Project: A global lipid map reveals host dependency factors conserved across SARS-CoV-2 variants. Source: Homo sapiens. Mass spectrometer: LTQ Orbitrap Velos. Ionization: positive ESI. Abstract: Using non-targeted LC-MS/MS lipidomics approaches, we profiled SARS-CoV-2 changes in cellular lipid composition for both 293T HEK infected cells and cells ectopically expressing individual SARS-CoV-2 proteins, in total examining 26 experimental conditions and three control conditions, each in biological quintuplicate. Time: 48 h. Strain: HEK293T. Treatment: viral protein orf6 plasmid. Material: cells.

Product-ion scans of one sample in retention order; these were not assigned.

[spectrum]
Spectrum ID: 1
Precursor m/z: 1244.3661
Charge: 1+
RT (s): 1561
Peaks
(837.795 16)
(896.768 26)
(897.930 13)
(902.783 15)
(904.869 13)
(905.749 15)
(923.979 15)
(925.219 21)
(961.757 21)
(997.945 11)
(1010.897 11)
(1012.828 15)
(1095.055 13)
(1108.116 12)
(1158.958 28)
(1161.983 36)
(1168.168 12)
(1184.201 14)
(1186.942 20)
(1208.608 26)
(1225.832 100)
(1227.005 60)

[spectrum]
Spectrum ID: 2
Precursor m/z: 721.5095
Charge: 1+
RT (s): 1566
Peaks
(184.079 58)
(363.445 14)
(365.380 15)
(397.331 38)
(463.357 18)
(464.408 14)
(491.470 28)
(518.619 14)
(519.594 19)
(520.520 26)
(547.574 14)
(576.689 21)
(581.590 14)
(595.392 49)
(639.214 14)
(661.641 22)
(663.534 31)
(678.578 21)
(685.693 15)
(693.717 17)
(702.819 76)
(703.641 100)

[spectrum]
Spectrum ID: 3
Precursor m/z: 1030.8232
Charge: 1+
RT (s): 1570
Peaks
(504.387 40)
(522.497 16)
(748.462 15)
(765.999 7)
(766.761 81)
(840.912 8)
(846.995 15)
(847.881 30)
(886.513 10)
(948.768 100)
(949.369 14)
(962.786 34)
(970.779 94)
(971.841 23)
(972.864 21)
(984.988 9)
(986.621 8)
(995.307 12)
(1001.064 11)
(1011.958 18)
(1012.894 46)
(1013.972 9)

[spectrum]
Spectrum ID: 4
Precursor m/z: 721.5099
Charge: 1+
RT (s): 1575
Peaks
(184.140 100)
(397.376 58)
(411.500 12)
(464.454 17)
(465.395 27)
(466.368 12)
(493.472 14)
(571.115 22)
(574.502 13)
(575.679 17)
(581.731 15)
(595.474 64)
(597.677 19)
(601.736 12)
(623.632 41)
(639.236 27)
(653.438 11)
(661.630 32)
(663.689 52)
(693.744 35)
(702.813 75)
(703.759 98)

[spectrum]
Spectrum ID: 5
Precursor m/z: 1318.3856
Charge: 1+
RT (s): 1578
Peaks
(450.518 18)
(682.461 14)
(707.500 27)
(717.258 46)
(893.637 54)
(949.393 32)
(969.686 41)
(1257.160 11)
(1259.217 55)
(1267.266 73)
(1267.966 30)
(1301.176 100)

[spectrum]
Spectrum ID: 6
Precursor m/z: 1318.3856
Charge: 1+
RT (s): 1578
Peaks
(451.337 29)
(661.373 11)
(917.828 20)
(937.956 25)
(949.449 53)
(1012.753 40)
(1036.622 26)
(1039.622 9)
(1162.730 49)
(1230.063 55)
(1258.517 49)
(1260.304 67)
(1267.289 30)
(1268.088 55)
(1272.474 22)
(1278.238 9)
(1290.745 25)
(1299.949 100)
(1301.320 18)

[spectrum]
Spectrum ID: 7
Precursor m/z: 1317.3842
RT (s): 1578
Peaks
(726.426 4)
(741.033 10)
(765.471 6)
(767.656 8)
(833.745 8)
(903.847 6)
(1010.877 6)
(1026.001 12)
(1026.902 9)
(1038.563 7)
(1053.657 9)
(1173.131 9)
(1177.100 15)
(1179.400 5)
(1227.158 5)
(1257.222 5)
(1265.634 8)
(1270.968 11)
(1282.736 8)
(1298.991 100)
(1299.860 26)
(1300.696 15)

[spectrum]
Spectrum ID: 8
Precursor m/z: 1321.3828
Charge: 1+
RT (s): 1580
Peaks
(462.657 62)
(890.389 6)
(911.676 28)
(919.912 28)
(925.472 4)
(977.737 36)
(1095.333 49)
(1160.027 15)
(1162.894 22)
(1176.515 25)
(1221.503 79)
(1261.258 5)
(1267.236 29)
(1303.579 100)

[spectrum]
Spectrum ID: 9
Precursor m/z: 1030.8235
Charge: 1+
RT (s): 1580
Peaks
(427.330 3)
(470.452 3)
(504.287 9)
(522.242 3)
(552.151 5)
(702.501 3)
(748.751 4)
(766.647 16)
(774.763 2)
(847.797 3)
(914.460 2)
(945.598 3)
(948.742 16)
(962.923 14)
(970.404 8)
(971.337 6)
(987.433 2)
(999.059 5)
(1001.023 4)
(1013.112 5)
(1013.796 5)
(1030.814 100)

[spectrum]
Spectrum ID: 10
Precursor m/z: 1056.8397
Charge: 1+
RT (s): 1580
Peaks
(504.492 28)
(506.497 12)
(774.735 30)
(792.651 88)
(872.867 15)
(873.856 35)
(906.679 12)
(915.852 46)
(938.833 12)
(971.781 15)
(974.794 33)
(984.509 14)
(988.841 48)
(995.784 32)
(996.863 100)
(997.826 80)
(998.912 21)
(1011.022 14)
(1013.775 28)
(1038.107 25)
(1038.999 40)
(1039.937 12)

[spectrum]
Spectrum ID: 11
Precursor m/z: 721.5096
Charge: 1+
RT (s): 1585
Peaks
(184.073 100)
(185.004 10)
(338.419 14)
(340.789 9)
(364.439 39)
(366.371 26)
(397.320 35)
(469.427 12)
(581.546 42)
(594.435 13)
(595.579 15)
(597.603 60)
(605.625 15)
(623.410 41)
(639.322 20)
(653.223 18)
(661.957 25)
(663.564 54)
(664.924 9)
(675.526 14)
(702.729 76)
(703.804 38)

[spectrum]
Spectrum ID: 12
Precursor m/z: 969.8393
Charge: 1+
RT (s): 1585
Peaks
(94.945 4)
(125.001 5)
(171.889 3)
(178.826 4)
(179.805 3)
(184.074 100)
(233.802 3)
(241.070 3)
(253.759 3)
(268.997 3)
(278.025 3)
(279.948 3)
(335.777 3)
(374.200 3)
(450.837 3)
(550.634 4)
(623.501 3)
(654.875 3)
(668.002 3)
(801.635 4)
(821.037 4)
(923.792 3)

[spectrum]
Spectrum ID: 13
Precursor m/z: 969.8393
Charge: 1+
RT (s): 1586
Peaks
(623.556 6)
(624.548 10)
(685.612 100)
(713.637 5)
(887.851 4)
(908.642 2)
(909.958 13)
(911.113 3)
(911.800 11)
(951.452 3)
(952.320 6)
(953.042 7)

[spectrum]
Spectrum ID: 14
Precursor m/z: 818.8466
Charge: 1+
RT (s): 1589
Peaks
(268.281 36)
(551.608 100)
(552.238 52)
(605.587 15)

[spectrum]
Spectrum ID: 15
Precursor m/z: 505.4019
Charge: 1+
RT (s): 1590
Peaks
(227.046 12)
(253.147 42)
(280.897 12)
(282.984 9)
(362.830 16)
(371.240 13)
(376.428 10)
(409.088 10)
(420.079 14)
(423.191 33)
(429.475 10)
(431.415 11)
(437.108 34)
(444.791 9)
(445.721 14)
(447.175 28)
(449.390 9)
(469.454 16)
(486.517 12)
(487.521 100)
(488.534 95)
(496.976 46)

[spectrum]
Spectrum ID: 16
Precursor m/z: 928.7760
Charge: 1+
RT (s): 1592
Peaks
(323.341 13)
(478.412 11)
(589.350 8)
(615.622 7)
(616.658 7)
(617.533 14)
(627.562 16)
(628.648 11)
(643.656 47)
(644.719 33)
(645.629 26)
(646.666 16)
(671.515 14)
(672.623 27)
(690.655 25)
(700.689 8)
(718.680 11)
(745.837 9)
(796.858 10)
(868.838 17)
(910.763 100)
(911.831 30)

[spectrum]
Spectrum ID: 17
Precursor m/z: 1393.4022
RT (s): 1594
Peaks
(441.249 33)
(567.533 29)
(696.541 74)
(777.447 31)
(906.117 27)
(951.120 49)
(974.775 30)
(980.989 39)
(1139.395 9)
(1261.051 27)
(1310.932 77)
(1333.383 100)
(1351.010 17)
(1357.132 50)
(1376.235 13)

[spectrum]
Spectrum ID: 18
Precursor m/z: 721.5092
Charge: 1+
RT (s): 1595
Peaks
(184.098 100)
(185.136 23)
(365.366 19)
(366.447 35)
(368.406 12)
(380.417 13)
(397.468 49)
(437.243 13)
(576.527 12)
(577.499 29)
(595.376 18)
(597.478 36)
(603.618 13)
(623.708 12)
(635.529 12)
(638.753 11)
(661.278 32)
(663.606 45)
(677.520 22)
(685.588 14)
(702.656 44)
(703.675 84)

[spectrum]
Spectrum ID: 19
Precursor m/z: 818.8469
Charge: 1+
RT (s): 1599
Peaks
(551.737 100)
(552.377 39)
(605.696 14)

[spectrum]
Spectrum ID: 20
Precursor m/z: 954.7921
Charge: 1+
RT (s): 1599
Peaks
(402.967 6)
(476.404 9)
(504.370 11)
(669.996 6)
(671.646 8)
(672.647 13)
(690.603 31)
(700.247 5)
(700.951 5)
(718.629 24)
(726.568 5)
(770.918 5)
(771.787 11)
(872.711 6)
(894.722 25)
(895.842 30)
(896.796 13)
(911.761 5)
(936.295 11)
(937.138 12)
(938.040 4)
(954.802 100)

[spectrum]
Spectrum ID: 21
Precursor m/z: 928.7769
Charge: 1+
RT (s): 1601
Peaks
(323.296 15)
(496.256 9)
(504.487 15)
(522.537 14)
(589.889 13)
(617.672 27)
(618.536 8)
(627.668 21)
(628.614 10)
(643.656 49)
(644.725 21)
(645.659 21)
(646.652 16)
(664.529 39)
(671.733 15)
(675.724 10)
(690.727 14)
(868.875 36)
(869.843 19)
(909.837 13)
(910.893 100)
(911.753 23)

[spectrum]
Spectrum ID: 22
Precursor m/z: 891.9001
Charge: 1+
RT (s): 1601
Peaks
(268.301 6)
(338.307 13)
(341.354 100)
(605.601 75)
(891.900 5)

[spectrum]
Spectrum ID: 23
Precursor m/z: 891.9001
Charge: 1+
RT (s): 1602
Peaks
(342.124 34)
(605.669 100)
(606.311 37)
(767.730 4)

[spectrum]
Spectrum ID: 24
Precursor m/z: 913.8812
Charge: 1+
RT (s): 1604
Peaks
(576.729 9)
(627.764 100)
(841.018 31)
(842.094 10)
(896.091 28)
(897.079 27)

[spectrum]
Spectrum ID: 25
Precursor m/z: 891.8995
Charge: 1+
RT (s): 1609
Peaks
(268.301 6)
(338.307 13)
(341.354 100)
(342.357 6)
(605.601 71)
(606.604 8)
(891.900 4)

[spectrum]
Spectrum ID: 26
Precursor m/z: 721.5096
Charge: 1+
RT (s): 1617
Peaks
(184.056 100)
(364.330 20)
(365.349 17)
(366.432 22)
(382.460 14)
(397.375 13)
(465.373 14)
(533.402 15)
(581.553 22)
(595.490 20)
(597.488 26)
(623.662 17)
(638.922 16)
(653.224 14)
(660.677 27)
(661.572 50)
(662.831 12)
(663.635 36)
(664.897 18)
(702.826 38)
(703.671 59)
(704.716 17)

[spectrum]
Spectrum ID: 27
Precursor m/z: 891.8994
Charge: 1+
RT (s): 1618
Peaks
(268.301 6)
(338.307 13)
(341.354 100)
(342.357 4)
(605.601 70)
(606.605 5)
(891.901 4)

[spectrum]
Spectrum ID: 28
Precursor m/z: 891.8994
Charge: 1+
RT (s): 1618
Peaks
(341.692 100)
(605.703 75)
(606.323 41)

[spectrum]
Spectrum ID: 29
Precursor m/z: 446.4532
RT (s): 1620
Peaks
(192.833 3)
(268.244 8)
(283.731 7)
(284.356 3)
(287.332 3)
(296.910 20)
(305.855 2)
(338.298 34)
(339.288 6)
(341.348 4)
(416.110 7)
(418.795 2)
(429.408 2)
(437.677 100)
(438.433 13)

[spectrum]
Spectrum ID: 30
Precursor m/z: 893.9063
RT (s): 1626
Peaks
(268.328 3)
(342.403 36)
(343.415 8)
(605.755 33)
(606.728 100)
(607.687 31)
